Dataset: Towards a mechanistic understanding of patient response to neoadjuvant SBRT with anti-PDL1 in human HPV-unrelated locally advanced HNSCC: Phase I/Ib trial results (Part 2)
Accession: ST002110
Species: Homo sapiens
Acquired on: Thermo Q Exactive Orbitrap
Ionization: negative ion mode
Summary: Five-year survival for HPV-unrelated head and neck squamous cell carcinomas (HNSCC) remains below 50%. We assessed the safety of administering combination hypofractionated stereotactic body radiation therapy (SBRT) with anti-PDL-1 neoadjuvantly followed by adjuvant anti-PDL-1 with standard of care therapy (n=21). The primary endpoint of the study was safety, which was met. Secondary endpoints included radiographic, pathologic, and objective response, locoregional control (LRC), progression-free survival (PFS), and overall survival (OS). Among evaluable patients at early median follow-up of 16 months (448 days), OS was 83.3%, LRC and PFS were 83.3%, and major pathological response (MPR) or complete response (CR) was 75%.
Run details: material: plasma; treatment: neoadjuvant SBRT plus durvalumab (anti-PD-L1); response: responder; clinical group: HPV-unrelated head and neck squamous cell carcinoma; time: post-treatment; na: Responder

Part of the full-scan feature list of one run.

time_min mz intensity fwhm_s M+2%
0.86 148.043 4.1e4 2 -
0.86 194.905 3.0e4 8 -
0.86 252.925 1.8e4 8 -
0.86 104.034 1.6e4 18 -
0.86 118.941 1.3e4 8 -
0.86 262.907 1.1e4 6 -
0.88 135.030 1.4e5 2 -
0.88 248.054 1.2e5 2 -
0.88 202.048 8.7e4 2 -
0.88 270.036 3.7e4 2 -
0.88 242.041 2.1e4 2 -
0.88 243.062 2.1e4 2 -
0.88 151.025 1.9e4 2 -
0.88 268.959 1.3e4 10 -
0.88 152.938 7.5e3 3 -
0.88 156.894 6.7e4 57 -
0.88 170.079 5.5e4 3 -
0.88 238.067 4.8e4 2 -
0.88 248.978 4.2e4 11 -
0.88 165.031 2.4e4 2 -
0.88 212.090 2.2e4 2 -
0.88 405.028 2.1e4 9 -
0.88 156.920 1.9e4 10 -
0.88 188.045 1.9e4 2 -
0.88 178.902 1.7e4 6 -
0.88 266.062 1.6e4 2 -
0.88 304.039 1.6e4 2 -
0.88 276.044 1.5e4 2 -
0.88 250.975 1.4e4 8 -
0.88 312.927 1.4e4 10 -
0.88 228.975 1.2e4 3 -
0.88 214.069 1.2e4 2 -
0.88 196.935 9.5e3 4 -
0.89 118.898 1.1e4 2 -
0.89 106.927 8.6e3 4 -
0.90 135.893 6.3e4 11 -
0.90 316.922 1.3e4 15 -
0.90 141.066 7.2e3 4 -
0.91 136.890 1.9e5 10 -
0.91 90.970 4.6e4 10 -
0.91 132.981 3.5e4 32 -
0.91 132.899 3.0e4 10 -
0.91 188.905 2.4e4 13 -
0.91 248.934 2.1e4 29 -
0.91 308.956 1.7e4 11 -
0.91 99.007 1.7e4 29 -
0.91 156.942 1.7e4 7 -
0.91 154.927 1.3e4 8 -
0.91 138.909 1.3e4 6 -
0.91 184.937 9.9e3 9 -
0.91 212.932 8.6e3 6 -
0.91 224.930 8.4e3 5 -
0.91 96.055 7.9e3 6 -
0.91 221.958 6.6e3 2 -
0.91 160.892 8.1e4 57 -
0.91 159.893 6.8e4 57 -
0.91 724.713 2.0e4 5 -
0.91 472.886 1.5e4 9 -
0.91 838.843 1.3e4 4 -
0.91 95.979 1.2e4 9 -
0.91 694.700 1.2e4 8 -
0.92 99.990 4.4e4 9 -
0.92 692.703 3.4e4 9 -
0.92 656.726 3.4e4 4 -
0.92 261.942 3.2e4 31 -
0.92 740.709 2.3e4 5 -
0.92 716.747 1.8e4 5 -
0.92 764.732 1.6e4 3 -
0.92 107.995 1.4e4 16 -
0.92 246.977 1.1e4 7 -
0.92 762.689 8.9e3 4 -
0.93 702.732 1.1e5 10 -
0.93 97.003 4.8e4 10 -
0.93 80.000 4.8e4 3 -
0.93 295.807 4.4e4 53 -
0.93 109.003 2.8e4 7 -
0.93 674.737 2.5e4 8 -
0.93 718.728 2.5e4 6 -
0.93 118.003 2.0e4 23 -
0.93 848.753 2.0e4 3 -
0.93 119.060 6.8e3 8 -
0.93 91.029 1.3e5 2 -
0.95 96.976 7.8e3 5 -
0.95 185.154 7.2e3 4 -
0.97 377.005 8.4e3 5 -
0.98 121.003 9.1e3 8 -
0.98 108.936 6.8e3 4 -
0.98 204.943 2.3e4 40 -
0.98 83.000 1.5e4 34 -
0.98 290.945 1.4e4 27 -
0.99 155.045 2.4e4 52 -
0.99 98.954 1.5e4 15 -
0.99 98.011 1.2e4 4 -
0.99 186.953 1.1e4 8 -
0.99 227.201 9.9e3 13 -
0.99 182.056 9.9e3 4 -
0.99 92.032 9.5e3 7 -
0.99 235.973 8.0e3 3 -
0.99 199.941 7.9e3 3 -
0.99 98.043 7.0e3 8 -
